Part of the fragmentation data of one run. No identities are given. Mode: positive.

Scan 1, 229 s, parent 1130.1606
233.068 76, 290.882 100, 348.856 58, 406.810 59, 415.760 62, 444.439 47, 464.919 93, 473.755 48, 502.591 54, 523.049 46,
531.399 53, 560.515 54, 618.316 47, 619.245 54, 672.203 76, 676.877 61, 705.454 44, 730.210 57, 732.094 45, 734.580 51,
763.629 74, 788.329 60, 790.261 47, 792.577 78, 846.233 45, 850.721 64, 879.793 52, 904.304 54

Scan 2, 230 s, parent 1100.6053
232.968 88, 290.942 100, 348.859 74, 386.384 38, 406.952 48, 444.674 61, 465.160 43, 502.819 47, 531.718 37, 540.044 39,
560.731 46, 589.603 69, 614.287 41, 618.712 67, 647.644 34, 672.149 41, 705.792 45, 730.337 33, 732.285 33, 734.614 53,
788.232 37, 790.273 35, 821.402 39, 846.220 34, 848.312 37, 850.674 63, 909.440 34, 1022.244 43

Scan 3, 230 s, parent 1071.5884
233.014 100, 261.812 28, 290.910 64, 328.686 42, 348.829 58, 386.677 40, 406.796 66, 415.503 37, 444.500 35, 464.905 61,
473.683 56, 522.883 31, 531.470 28, 556.164 28, 560.569 28, 589.387 43, 614.220 34, 647.435 27, 672.129 37, 674.207 30,
676.777 36, 730.198 57, 734.512 31, 763.709 30, 788.264 50, 846.413 37, 850.482 31, 904.400 44

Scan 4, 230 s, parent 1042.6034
233.084 100, 262.147 33, 291.213 82, 328.370 66, 348.839 58, 357.721 42, 407.155 60, 444.857 54, 464.860 46, 473.765 51,
502.729 66, 531.811 41, 556.199 35, 560.859 45, 589.801 35, 614.250 34, 618.524 34, 647.396 36, 672.180 52, 705.672 47,
730.321 44, 734.457 38, 763.409 34, 764.170 34, 788.217 58, 821.820 37, 846.392 48, 904.264 34

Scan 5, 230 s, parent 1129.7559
233.023 68, 270.303 67, 291.044 100, 299.289 41, 348.793 52, 357.372 68, 406.963 47, 415.512 40, 424.148 36, 464.951 79,
502.654 60, 560.449 58, 589.585 58, 614.259 35, 618.631 50, 647.639 63, 676.721 52, 705.892 43, 714.115 35, 732.263 52,
734.767 36, 763.806 59, 788.240 49, 792.739 58, 846.167 54, 848.384 51, 850.677 39, 906.268 49

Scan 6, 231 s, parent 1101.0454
233.015 98, 290.918 100, 349.130 53, 357.436 46, 406.849 79, 464.969 68, 473.670 80, 502.700 59, 522.887 62, 531.740 80,
540.097 46, 556.161 49, 560.850 75, 614.258 47, 618.627 67, 647.856 73, 672.085 67, 676.547 70, 705.398 43, 730.069 48,
734.841 44, 788.070 44, 790.313 48, 821.739 47, 846.179 50, 904.392 42, 908.771 60, 962.241 47

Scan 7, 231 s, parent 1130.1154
232.950 100, 291.054 57, 299.267 82, 348.833 89, 357.424 78, 406.870 56, 444.658 68, 464.959 74, 473.652 63, 498.174 46,
502.538 50, 523.097 47, 531.703 66, 556.281 43, 560.662 71, 589.719 66, 618.544 42, 647.427 53, 676.821 52, 705.669 51,
730.267 44, 732.404 40, 734.762 55, 763.602 43, 790.189 51, 846.314 48, 879.850 43, 964.324 42

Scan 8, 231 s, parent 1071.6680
233.034 100, 261.809 42, 290.946 78, 348.863 75, 357.352 45, 407.125 48, 444.501 58, 465.072 63, 473.552 46, 502.396 43,
523.126 45, 531.755 79, 560.400 44, 589.858 47, 598.079 40, 614.323 36, 616.192 34, 618.668 54, 647.713 84, 672.078 39,
674.246 35, 676.716 59, 705.735 62, 734.800 67, 788.109 46, 790.235 41, 846.185 48, 879.480 36

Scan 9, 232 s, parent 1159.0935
233.103 59, 290.989 74, 299.259 73, 328.657 87, 348.903 84, 386.318 71, 415.764 43, 444.901 50, 464.951 100, 473.749 61,
502.729 91, 532.218 49, 560.452 58, 589.450 55, 616.209 49, 618.459 52, 647.544 62, 676.535 44, 705.398 56, 732.250 45,
734.586 61, 772.126 43, 788.210 52, 792.326 48, 848.244 57, 879.505 65, 904.234 48, 1022.205 53

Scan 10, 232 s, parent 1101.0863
232.933 100, 262.012 40, 290.938 78, 348.976 69, 407.053 64, 464.897 55, 473.760 75, 482.178 37, 502.694 74, 522.892 41,
531.687 62, 560.758 83, 589.538 48, 614.031 31, 618.710 42, 647.483 39, 672.187 52, 706.124 40, 730.179 57, 732.305 48,
734.439 55, 763.749 49, 788.188 51, 846.245 55, 848.314 55, 904.314 33, 908.418 35, 962.200 31

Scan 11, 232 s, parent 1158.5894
233.006 87, 291.202 86, 348.953 87, 357.664 65, 386.729 87, 407.126 56, 444.666 75, 464.944 100, 482.221 61, 502.709 97,
522.927 68, 531.728 63, 560.659 78, 589.698 77, 614.164 69, 618.670 74, 647.581 55, 672.111 59, 676.401 78, 705.720 64,
734.605 73, 788.225 54, 790.308 59, 848.228 70, 850.674 76, 904.201 53, 964.326 71, 1022.199 69

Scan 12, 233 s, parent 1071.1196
232.993 100, 241.238 37, 261.889 44, 290.856 77, 299.317 69, 348.886 79, 407.057 54, 415.506 53, 502.509 47, 522.741 36,
531.406 37, 556.265 50, 560.726 57, 589.689 53, 614.116 43, 618.627 77, 647.631 53, 672.272 44, 676.768 52, 705.801 48,
730.280 55, 734.539 69, 763.867 35, 790.293 34, 846.334 37, 848.228 39, 904.243 40, 962.116 32

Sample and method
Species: Natronocalculus amylovorans
Mass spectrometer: LTQ XL
Material: archaeal biomass lipid extract
Setting: hypersaline lake isolate
Project: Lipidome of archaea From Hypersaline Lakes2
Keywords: amylolytic natronoarchaea, sulfur-respiring haloarchaea, hypersaline lakes, lipids, archaea
MassIVE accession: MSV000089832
